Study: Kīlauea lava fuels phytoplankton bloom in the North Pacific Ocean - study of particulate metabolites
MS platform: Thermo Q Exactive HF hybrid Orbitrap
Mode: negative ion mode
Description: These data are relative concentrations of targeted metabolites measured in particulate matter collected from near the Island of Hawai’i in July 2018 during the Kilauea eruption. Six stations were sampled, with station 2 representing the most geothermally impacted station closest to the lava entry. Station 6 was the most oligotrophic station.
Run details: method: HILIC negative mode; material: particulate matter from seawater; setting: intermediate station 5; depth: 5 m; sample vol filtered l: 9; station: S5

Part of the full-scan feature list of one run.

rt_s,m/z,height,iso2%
665,104.985,4.7e4,-
666,155.058,3.2e5,-
666,60.983,2.6e5,-
666,142.917,2.3e5,-
666,61.114,1.6e5,-
666,188.903,4.8e4,-
666,221.066,4.6e4,-
666,195.051,2.6e4,-
667,115.003,1.4e5,-
667,125.010,7.8e4,-
667,198.908,4.8e4,-
667,85.028,4.0e4,-
667,129.055,4.0e4,-
667,218.970,3.0e4,-
668,93.960,2.9e5,-
668,208.941,1.9e5,-
668,60.870,1.5e5,-
668,84.008,8.0e4,-
668,180.942,7.1e4,-
668,97.972,5.5e4,-
668,74.961,4.9e4,-
669,180.812,1.6e5,-
669,95.975,1.5e5,-
669,145.051,1.0e5,-
669,153.948,9.6e4,-
669,112.998,6.9e4,-
669,61.004,5.3e4,-
669,212.936,4.8e4,-
670,79.956,2.2e5,-
670,176.817,2.0e5,-
670,114.935,1.8e5,-
670,242.080,1.5e5,-
670,210.938,1.4e5,-
670,294.070,4.6e4,-
670,207.953,4.2e4,-
671,61.115,2.1e5,-
671,151.950,2.1e5,-
671,96.953,1.2e5,-
671,292.073,1.0e5,-
671,171.006,6.8e4,-
